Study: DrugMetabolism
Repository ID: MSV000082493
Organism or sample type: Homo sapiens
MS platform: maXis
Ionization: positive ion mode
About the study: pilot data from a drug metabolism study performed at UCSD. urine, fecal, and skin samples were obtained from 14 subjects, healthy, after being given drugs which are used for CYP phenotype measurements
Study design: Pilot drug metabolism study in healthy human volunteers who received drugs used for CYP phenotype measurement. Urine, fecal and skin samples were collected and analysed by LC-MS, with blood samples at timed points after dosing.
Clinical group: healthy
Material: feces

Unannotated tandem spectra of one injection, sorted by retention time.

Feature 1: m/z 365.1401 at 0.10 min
365.1362 -> I=100
243.1016 -> I=13
217.0496 -> I=6
227.1129 -> I=6
190.8628 -> I=5
265.1030 -> I=5
217.0252 -> I=5
363.2434 -> I=4
263.8642 -> I=4
301.0169 -> I=4

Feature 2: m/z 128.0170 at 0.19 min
128.0182 -> I=100
110.0043 -> I=33
104.9989 -> I=14
86.9891 -> I=13
100.0174 -> I=8
84.9663 -> I=7
126.0068 -> I=6
105.0356 -> I=5
101.0116 -> I=5
83.0468 -> I=5
85.0105 -> I=4
82.0094 -> I=4

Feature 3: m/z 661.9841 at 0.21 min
659.9828 -> I=100
481.0792 -> I=20
527.1319 -> I=20
496.9195 -> I=16
547.5590 -> I=15
482.0898 -> I=14
498.0784 -> I=14
297.0379 -> I=14
353.0929 -> I=14
365.1054 -> I=14
345.0524 -> I=14
299.0609 -> I=13
414.0944 -> I=13
661.9849 -> I=13
313.0205 -> I=12
305.0757 -> I=11
293.0647 -> I=11
219.0267 -> I=10
304.0869 -> I=10
526.0873 -> I=10
457.5399 -> I=10
479.5446 -> I=10
203.0627 -> I=9
215.0424 -> I=9
423.0194 -> I=9
458.0777 -> I=9
420.9048 -> I=9
456.0785 -> I=9
378.9161 -> I=9
462.0942 -> I=9
464.9306 -> I=9
467.1056 -> I=9
483.1317 -> I=8
256.0189 -> I=8
262.0139 -> I=8
267.0178 -> I=8

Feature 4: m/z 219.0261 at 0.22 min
219.0268 -> I=100
200.0442 -> I=62
209.0487 -> I=27
191.0379 -> I=25
169.0270 -> I=7
203.0538 -> I=7
195.0495 -> I=7
146.0145 -> I=6
182.0302 -> I=6
105.0253 -> I=5
155.0197 -> I=5
192.0518 -> I=5
173.0150 -> I=4
148.0173 -> I=4
190.0273 -> I=4
160.0177 -> I=4
201.0067 -> I=4
125.0239 -> I=4
116.9840 -> I=4
181.0224 -> I=4
207.0303 -> I=4
147.0297 -> I=3
177.0203 -> I=3
159.9649 -> I=3
200.1922 -> I=3
161.0277 -> I=3
198.0403 -> I=3
206.0021 -> I=3
179.0387 -> I=3
160.9879 -> I=3
162.0017 -> I=3
188.9959 -> I=3
176.9805 -> I=3
194.9985 -> I=3
143.0178 -> I=3
145.0367 -> I=3

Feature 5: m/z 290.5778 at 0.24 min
200.0436 -> I=100
191.0399 -> I=26
155.0271 -> I=9
182.0329 -> I=7
127.0366 -> I=6
201.0468 -> I=6
170.0337 -> I=6
161.0288 -> I=6
201.0077 -> I=4
170.9959 -> I=4
183.0013 -> I=4
209.0526 -> I=4
202.0377 -> I=4
164.0311 -> I=3
167.0284 -> I=3
146.0235 -> I=3
253.0777 -> I=3

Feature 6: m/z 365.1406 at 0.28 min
365.1353 -> I=100
203.0516 -> I=6
287.0787 -> I=5
204.0374 -> I=5
125.0542 -> I=4
151.1069 -> I=4
297.0745 -> I=3
291.0125 -> I=3
319.0519 -> I=3
235.9384 -> I=3
178.9178 -> I=3
322.9927 -> I=3
363.2433 -> I=3
168.9561 -> I=2
195.9139 -> I=2
267.0735 -> I=2
302.9821 -> I=2
349.0851 -> I=2

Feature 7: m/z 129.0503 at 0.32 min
129.0497 -> I=100
84.0397 -> I=29
111.0428 -> I=7
97.0285 -> I=6
112.0255 -> I=6
104.9981 -> I=6
84.0758 -> I=5
104.0050 -> I=5
112.0876 -> I=3

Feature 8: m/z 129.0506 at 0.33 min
129.0484 -> I=100
84.0418 -> I=59
114.0239 -> I=10
116.0018 -> I=10
85.0254 -> I=9
84.9555 -> I=8
126.9433 -> I=8
113.0166 -> I=8
102.0517 -> I=7
112.0850 -> I=7

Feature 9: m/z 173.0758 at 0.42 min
173.0773 -> I=100
84.9534 -> I=18
125.9830 -> I=13
152.0264 -> I=11
150.0140 -> I=10
151.0801 -> I=9
142.0688 -> I=8
111.0034 -> I=7
131.9999 -> I=7
146.9583 -> I=7
149.9624 -> I=6
102.9656 -> I=6
126.0529 -> I=5
128.9424 -> I=5
131.9237 -> I=5

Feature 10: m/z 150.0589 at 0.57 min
150.0604 -> I=100
105.0293 -> I=51
110.0079 -> I=14
132.0016 -> I=13
90.8966 -> I=12
104.9995 -> I=12

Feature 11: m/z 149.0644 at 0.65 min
105.0338 -> I=100
132.0048 -> I=76
99.9717 -> I=56
130.0069 -> I=44

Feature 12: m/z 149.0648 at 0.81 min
105.0291 -> I=100
84.9517 -> I=24
131.9982 -> I=24

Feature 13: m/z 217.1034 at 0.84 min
217.1047 -> I=100
195.0519 -> I=8
179.0003 -> I=7
204.0496 -> I=7
174.9948 -> I=7
194.0109 -> I=5
215.0858 -> I=5

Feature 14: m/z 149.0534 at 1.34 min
149.0572 -> I=100
105.0305 -> I=18
128.0097 -> I=4
130.0531 -> I=3
126.9937 -> I=3

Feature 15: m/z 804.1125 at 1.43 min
183.0975 -> I=100
644.0126 -> I=13
184.1018 -> I=11
579.8679 -> I=10
197.0600 -> I=9
574.9810 -> I=8
426.9793 -> I=8
624.7645 -> I=8
596.8754 -> I=7
612.8019 -> I=7
683.2556 -> I=7
696.8810 -> I=6
493.7317 -> I=6
622.0300 -> I=6
282.8958 -> I=5
476.7648 -> I=5
604.3333 -> I=5
611.9067 -> I=5
670.3754 -> I=5
746.2275 -> I=5
186.1069 -> I=4
494.9751 -> I=4
538.7905 -> I=4

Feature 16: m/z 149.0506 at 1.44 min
105.0299 -> I=100
99.0045 -> I=47
106.0395 -> I=47
139.0346 -> I=42

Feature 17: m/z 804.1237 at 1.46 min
183.0992 -> I=100
644.0141 -> I=19
184.1040 -> I=19
645.0443 -> I=6
178.9929 -> I=5
629.4438 -> I=4
183.0720 -> I=4
446.9383 -> I=4
482.4110 -> I=4
508.4318 -> I=4
690.9134 -> I=4
724.9550 -> I=4
702.6498 -> I=4
472.3355 -> I=3
525.9565 -> I=3
644.9799 -> I=3
651.1617 -> I=3

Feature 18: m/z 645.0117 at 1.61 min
645.0182 -> I=100
641.5056 -> I=59
601.8421 -> I=48
605.0255 -> I=40
450.8969 -> I=32
554.7399 -> I=31
570.8995 -> I=30
553.9523 -> I=27
609.3075 -> I=27
517.9504 -> I=25
200.9170 -> I=24
387.9421 -> I=24
334.9911 -> I=23
474.7973 -> I=23
183.1097 -> I=21
433.4535 -> I=20
490.5140 -> I=20
533.9158 -> I=19
596.8444 -> I=19
333.0299 -> I=18
337.7055 -> I=18

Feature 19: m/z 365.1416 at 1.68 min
261.7856 -> I=100
288.9987 -> I=82
85.0778 -> I=68
281.0087 -> I=65
290.0265 -> I=59
190.0895 -> I=53
363.2201 -> I=53
243.0973 -> I=50

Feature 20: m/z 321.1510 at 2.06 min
321.1521 -> I=100
303.1380 -> I=11
283.0414 -> I=8
137.9967 -> I=8
295.0100 -> I=8
262.0776 -> I=7
201.0902 -> I=7
241.9700 -> I=7
309.6771 -> I=7
282.9851 -> I=6
282.9637 -> I=5
163.0659 -> I=5
315.0524 -> I=5

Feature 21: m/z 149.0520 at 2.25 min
105.0283 -> I=100
107.0751 -> I=30
131.9984 -> I=24
117.0093 -> I=23

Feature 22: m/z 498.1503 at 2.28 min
185.0779 -> I=100
498.1481 -> I=58
227.0934 -> I=27
209.0840 -> I=22
281.1038 -> I=18
299.1129 -> I=15
187.0793 -> I=13
239.0066 -> I=13
268.0493 -> I=13
409.1150 -> I=13
367.0201 -> I=12
215.0804 -> I=10
422.9136 -> I=10
163.0819 -> I=10
259.0668 -> I=10
325.0860 -> I=9
337.1107 -> I=9
347.1312 -> I=9
196.0562 -> I=9
205.0058 -> I=9
340.0959 -> I=9
156.0646 -> I=8
263.0858 -> I=8
388.0771 -> I=8
411.1263 -> I=8
153.0526 -> I=8
194.0525 -> I=8
237.1019 -> I=8
365.1291 -> I=8
437.1223 -> I=8
440.4562 -> I=8
496.1063 -> I=8
389.1338 -> I=8
133.0476 -> I=7
186.0647 -> I=7
197.0929 -> I=7

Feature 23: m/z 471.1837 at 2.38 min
471.1833 -> I=100
337.1008 -> I=11
244.0752 -> I=8
251.1035 -> I=8
322.0371 -> I=8
469.1418 -> I=8
277.1100 -> I=8
402.8797 -> I=8
282.0825 -> I=7
349.9161 -> I=7
237.0948 -> I=7
441.2232 -> I=7
469.1870 -> I=7
221.0699 -> I=6
391.2821 -> I=6
261.1203 -> I=6
344.0695 -> I=6
113.0585 -> I=6
385.1080 -> I=6
210.0673 -> I=5
278.8286 -> I=5
424.7916 -> I=5
425.1124 -> I=5
249.0429 -> I=5
265.0920 -> I=5
351.1074 -> I=5
413.0549 -> I=5

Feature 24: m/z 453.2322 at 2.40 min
453.2332 -> I=100
435.2239 -> I=17
451.2046 -> I=14
406.1463 -> I=9
285.0412 -> I=8
436.5059 -> I=7
174.9749 -> I=7
177.1127 -> I=7
332.8708 -> I=7
269.1019 -> I=7
409.1736 -> I=7
208.0045 -> I=6
277.0817 -> I=6
369.0437 -> I=6
450.1678 -> I=6
204.9130 -> I=6
254.9560 -> I=6
130.9973 -> I=6
196.9556 -> I=6
215.0475 -> I=6
215.0239 -> I=5
221.0795 -> I=5
274.1647 -> I=5
341.1608 -> I=5
436.2266 -> I=5
267.0764 -> I=5
299.0847 -> I=5
223.0733 -> I=5
451.0525 -> I=4
451.1710 -> I=4

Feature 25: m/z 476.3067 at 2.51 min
459.2779 -> I=100
337.1104 -> I=46
89.0563 -> I=38
133.0849 -> I=37
221.1395 -> I=24
283.1740 -> I=21
338.0738 -> I=19
356.9614 -> I=18
432.0089 -> I=16
470.1817 -> I=15
331.1621 -> I=14
365.9012 -> I=14
338.1054 -> I=14
397.1528 -> I=13
454.8820 -> I=13
177.1089 -> I=13
270.9472 -> I=13
315.0302 -> I=13
368.1434 -> I=13
403.0494 -> I=12
438.0175 -> I=12
213.0387 -> I=12
353.0872 -> I=12
447.0065 -> I=12
175.0976 -> I=11
372.1071 -> I=11
404.2250 -> I=11
411.0496 -> I=11
222.1413 -> I=11
388.8805 -> I=11
460.2757 -> I=11
163.0266 -> I=10
432.4748 -> I=10
317.9079 -> I=10
273.1123 -> I=9
309.9779 -> I=9

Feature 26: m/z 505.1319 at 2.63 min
505.1283 -> I=100
258.0890 -> I=11
267.0582 -> I=11
199.0553 -> I=10
345.1346 -> I=9
285.0919 -> I=9
261.0644 -> I=8
330.9078 -> I=7
395.2924 -> I=7
429.8890 -> I=7
267.1434 -> I=7
461.2609 -> I=7
191.1420 -> I=7
281.1373 -> I=7
320.0064 -> I=7
328.0006 -> I=7
342.1329 -> I=7
352.0758 -> I=7
399.0996 -> I=7
502.0702 -> I=7
182.0573 -> I=6
457.1328 -> I=6
451.0497 -> I=6
484.9249 -> I=6
189.0873 -> I=5
413.1593 -> I=5
105.0282 -> I=5
174.9640 -> I=5
337.1023 -> I=5
343.1596 -> I=5
360.1340 -> I=5
469.1498 -> I=5
268.1628 -> I=5
305.0237 -> I=5
366.0888 -> I=5
502.9530 -> I=5

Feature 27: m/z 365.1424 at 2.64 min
291.1270 -> I=100
255.0600 -> I=93
363.1214 -> I=79
340.9836 -> I=74
276.0621 -> I=71
127.0800 -> I=64
259.0453 -> I=64
275.0803 -> I=64
207.0260 -> I=62
188.0872 -> I=52
90.0589 -> I=50
267.1122 -> I=50
218.1290 -> I=48
236.1259 -> I=48
245.0661 -> I=48
348.1370 -> I=48
283.0794 -> I=45
362.2905 -> I=43
137.0576 -> I=40
278.1154 -> I=40
345.1358 -> I=40

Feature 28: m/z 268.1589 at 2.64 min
249.1133 -> I=100
204.0718 -> I=24
159.0800 -> I=22
189.0911 -> I=19
123.0745 -> I=19
261.0098 -> I=18
147.0753 -> I=17
179.8731 -> I=17
231.1227 -> I=17
142.0727 -> I=16
139.0345 -> I=15
193.0938 -> I=14
250.1076 -> I=14
171.0755 -> I=13
247.0763 -> I=13
167.1068 -> I=13
179.0957 -> I=13
251.0573 -> I=13
141.0852 -> I=12
177.0866 -> I=11
207.0900 -> I=11
234.0962 -> I=11
248.0671 -> I=11
184.9891 -> I=11
238.0418 -> I=11

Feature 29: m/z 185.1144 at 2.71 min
185.1137 -> I=100
181.1232 -> I=13
127.0786 -> I=11
167.0669 -> I=10
125.0539 -> I=10
128.9586 -> I=10
166.1031 -> I=7
163.1153 -> I=7
133.0102 -> I=6
139.1077 -> I=6
144.9878 -> I=6
145.1064 -> I=6
80.0092 -> I=5
180.0130 -> I=4

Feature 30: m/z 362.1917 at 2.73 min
362.1869 -> I=100
155.0915 -> I=17
123.0733 -> I=14
135.0999 -> I=14
360.2488 -> I=13
235.0946 -> I=13
243.0269 -> I=11
243.1021 -> I=11
179.0667 -> I=10
215.0242 -> I=10
229.9816 -> I=10
317.0260 -> I=10
250.0864 -> I=9
311.1824 -> I=9
84.0667 -> I=8
305.1468 -> I=8
188.8452 -> I=7
